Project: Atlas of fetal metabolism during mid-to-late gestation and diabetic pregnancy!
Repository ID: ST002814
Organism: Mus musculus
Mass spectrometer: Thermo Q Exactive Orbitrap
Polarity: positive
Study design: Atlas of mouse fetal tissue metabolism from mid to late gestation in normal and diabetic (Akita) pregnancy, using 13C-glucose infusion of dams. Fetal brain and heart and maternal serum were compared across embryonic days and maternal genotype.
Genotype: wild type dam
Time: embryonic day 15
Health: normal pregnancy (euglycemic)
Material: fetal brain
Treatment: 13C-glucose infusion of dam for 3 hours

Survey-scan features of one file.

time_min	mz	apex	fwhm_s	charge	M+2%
9.56	104.0735	1.4e4	38	-	-
9.56	168.1227	1.1e4	19	-	-
9.56	519.1775	1.1e4	16	-	-
9.56	290.0715	9.5e3	16	-	-
9.61	212.0597	1.9e5	51	-	-
9.61	621.1920	1.3e5	35	2	-
9.61	319.1126	1.2e5	16	-	-
9.61	710.3623	8.6e4	51	-	-
9.61	621.0664	4.8e4	35	-	-
9.61	710.5053	4.4e4	51	-	-
9.61	586.9750	3.1e4	26	-	-
9.61	136.0513	2.6e4	16	-	-
9.61	212.1199	2.6e4	25	-	-
9.61	750.0669	2.5e4	19	-	-
9.61	214.9705	2.5e4	45	-	-
9.61	338.0407	2.2e4	16	-	-
9.61	417.1602	1.8e4	16	-	-
9.61	199.0324	1.8e4	16	-	-
9.61	280.1131	1.5e4	13	-	-
9.61	507.8745	1.5e4	13	-	-
9.61	606.1304	1.3e4	13	-	-
9.61	258.6621	1.2e4	19	-	-
9.61	589.0077	1.1e4	16	-	-
9.61	118.0721	9.0e3	28	-	-
9.66	278.0627	2.1e5	19	1	-
9.66	261.0363	1.4e5	19	-	-
9.66	709.6463	5.6e4	28	1	-
9.66	225.0154	5.3e4	19	-	-
9.66	283.0181	4.9e4	22	-	-
9.66	621.9437	3.4e4	45	-	-
9.66	484.2749	2.5e4	16	-	-
9.66	993.5040	1.7e4	64	-	-
9.66	567.9679	1.6e4	22	-	-
9.66	649.9278	1.6e4	16	-	-
9.66	681.0663	1.5e4	35	-	-
9.66	768.0296	1.5e4	13	-	-
9.66	643.9248	1.1e4	22	-	-
9.72	277.1022	1.4e5	13	1	-
9.72	212.1780	1.1e5	19	-	-
9.72	529.9855	8.0e4	29	-	-
9.72	744.0807	5.8e4	19	1	-
9.72	221.1487	4.2e4	33	-	-
9.72	462.1930	3.4e4	19	-	-
9.72	262.1383	3.3e4	29	-	-
9.72	145.0969	2.4e4	39	-	-
9.72	372.5437	1.7e4	16	-	-
9.72	719.0877	1.5e4	19	-	-
9.72	264.0467	1.2e4	48	-	-
9.78	304.1606	9.0e4	23	1	-
9.78	290.1449	8.2e4	19	-	-
9.78	265.0552	6.3e4	29	-	-
9.78	828.0874	4.5e4	58	3	-
9.78	386.2307	3.4e4	26	-	-
9.78	551.9508	2.8e4	32	-	-
9.78	175.0823	2.2e4	26	-	-
9.78	175.1685	1.8e4	16	-	-
9.78	409.0665	1.6e4	13	-	-
9.82	488.1625	1.1e5	16	-	-
9.82	133.1244	8.9e4	23	-	-
9.82	276.1546	8.8e4	26	1	-
9.82	304.9564	6.0e4	19	-	-
9.82	305.0369	5.3e4	13	-	-
9.82	812.0914	4.2e4	16	-	-
9.82	305.1153	4.2e4	19	-	-
9.82	655.1672	2.1e4	19	-	-
9.82	176.1410	1.6e4	13	-	-
9.82	460.1658	1.4e4	13	-	-
9.82	332.0528	1.3e4	16	-	-
9.82	158.0961	1.2e4	38	-	-
9.82	118.0515	1.2e4	83	-	-
9.82	112.0507	1.1e4	91	-	-
9.82	270.1804	1.0e4	22	-	-
9.88	609.1868	1.9e5	13	1	-
9.88	336.1390	1.9e5	19	1	-
9.88	350.1546	1.3e5	16	1	-
9.88	516.1845	1.1e5	16	1	-
9.88	287.0865	1.0e5	19	-	-
9.88	647.1429	9.4e4	16	1	-
9.88	626.2134	8.8e4	13	-	-
9.88	114.0914	8.7e4	55	-	-
9.88	263.0865	7.3e4	16	-	-
9.88	424.1548	6.9e4	16	-	-
9.88	144.9818	6.8e4	288	-	-
9.88	322.1233	6.6e4	19	-	-
9.88	142.9478	5.4e4	26	-	-
9.88	446.1157	4.8e4	13	-	-
9.88	547.1630	4.4e4	13	-	-
9.88	349.0610	4.0e4	16	-	-
9.88	447.0377	3.8e4	13	-	-
9.88	158.0441	3.6e4	19	-	-
9.88	394.1443	3.0e4	16	-	-
9.88	342.2010	2.8e4	130	-	-
9.88	612.1780	2.2e4	16	-	-
9.88	241.0810	2.1e4	16	-	-
9.88	269.0761	2.0e4	13	-	-
9.88	76.2735	2.0e4	13	-	-
9.88	452.1499	1.7e4	13	-	-
9.88	156.1016	1.5e4	71	-	-
9.88	378.1496	1.4e4	13	-	-
9.88	280.2625	1.2e4	77	-	-
9.93	404.0242	1.8e5	19	1	-
9.93	192.0499	9.3e4	17	-	-
9.93	290.0973	6.3e4	26	-	-
9.93	212.0500	3.1e4	23	-	-
9.93	187.0000	2.7e4	23	-	-
9.93	305.2341	2.6e4	16	-	-
9.93	426.0059	2.1e4	16	-	-
9.93	164.9297	1.0e4	16	-	-
9.99	366.1495	1.9e5	20	1	-
9.99	315.1573	1.8e5	129	1	-
9.99	228.1952	6.3e4	538	-	-
9.99	231.0369	5.1e4	20	-	-
9.99	214.0105	4.4e4	20	-	-
9.99	554.1404	4.0e4	19	-	-
9.99	395.0854	1.8e4	17	-	-
9.99	229.1539	1.2e4	70	-	-
9.99	171.0526	1.2e4	55	-	-
9.99	170.1284	1.0e4	33	-	-
10.04	291.0815	6.7e4	16	-	-
10.04	382.1992	5.6e4	36	-	-
10.04	147.1124	5.0e4	19	-	-
10.04	612.7509	3.6e4	19	-	-
10.04	917.2470	2.7e4	13	-	-
10.04	142.0860	2.4e4	134	-	-
10.04	313.0630	2.4e4	13	-	-
10.04	261.1204	2.1e4	36	-	-
10.04	754.1747	1.8e4	16	-	-
10.04	382.0287	1.7e4	13	-	-
10.04	828.7557	1.4e4	30	-	-
10.04	519.1771	1.2e4	26	-	-
10.04	151.0863	1.1e4	33	-	-
10.04	118.1002	1.0e4	68	-	-
10.04	225.1226	1.0e4	140	-	-
10.04	330.2011	9.4e3	16	-	-
10.04	256.1749	7.8e3	137	-	-
10.10	669.0768	1.4e5	16	1	62
10.10	194.1171	1.1e5	460	-	-
10.10	212.0632	1.1e5	13	-	-
10.10	250.0501	1.1e5	29	-	-
10.10	238.0372	1.0e5	19	-	-
10.10	213.0938	8.2e4	74	-	-
10.10	399.1432	6.6e4	29	-	-
10.10	308.5875	6.1e4	16	-	-
10.10	651.1119	5.1e4	23	1	36
10.10	146.1649	4.8e4	19	-	-
10.10	74.0970	4.6e4	26	-	-
10.10	212.0527	4.5e4	23	-	-
10.10	824.2441	3.9e4	19	1	-
10.10	212.1176	3.0e4	36	-	-
10.10	70.5705	2.7e4	16	-	-
10.10	153.2876	2.6e4	19	-	-
10.10	979.2107	1.8e4	13	1	-
10.10	290.2679	1.8e4	473	-	-
10.10	365.2057	1.7e4	316	-	-
10.10	284.0520	1.6e4	26	-	-
10.10	280.1619	1.4e4	99	-	-
10.10	749.0781	1.4e4	26	-	-
10.10	84.0442	1.4e4	26	-	-
10.10	84.0812	1.2e4	123	-	-
10.10	218.1381	1.1e4	29	-	-
10.10	354.2838	1.0e4	26	-	-
10.10	99.0555	9.5e3	153	-	-
10.10	277.0944	9.3e3	13	-	-
10.10	242.1570	9.2e3	23	-	-
10.15	212.1753	1.5e5	36	-	-
10.15	309.1645	1.5e5	19	1	-
10.15	152.0469	9.5e4	937	-	-
10.15	613.1770	8.6e4	26	-	-
10.15	613.1972	7.1e4	16	-	-
10.15	919.2321	5.2e4	16	2	-
10.15	930.2220	4.0e4	13	2	-
10.15	484.1148	3.9e4	16	-	-
10.15	968.2206	3.6e4	16	2	-
10.15	320.1081	2.1e4	19	-	-
10.15	439.2094	1.4e4	23	-	-
10.15	632.1308	1.4e4	13	-	-
10.15	691.1334	1.4e4	13	-	-
10.15	104.0732	1.3e4	47	-	-
10.15	171.1717	1.2e4	26	-	-
10.15	200.1833	1.2e4	33	-	-
10.15	180.0862	1.1e4	26	-	-
10.15	195.0646	1.0e4	315	-	-
10.15	238.1544	8.6e3	26	-	-
10.15	231.1430	8.2e3	40	-	-
10.21	212.0108	1.5e5	36	-	-
10.21	537.0973	1.1e5	16	2	-
10.21	590.0875	7.1e4	20	-	-
10.21	277.1020	5.6e4	16	-	-
10.21	188.1152	4.9e4	16	-	-
10.21	746.0956	4.6e4	20	1	-
10.21	355.0177	4.6e4	20	-	-
10.21	657.1209	3.5e4	26	-	-
10.21	278.5719	3.1e4	10	-	-
10.21	613.5505	2.7e4	19	-	-
10.21	372.0442	2.2e4	16	-	-
10.21	213.1315	1.1e4	23	-	-
10.21	140.0370	9.1e3	16	-	-
10.26	104.1179	1.5e5	23	-	-
10.26	104.0783	1.3e5	10	-	-
10.26	612.1254	6.7e4	16	-	-
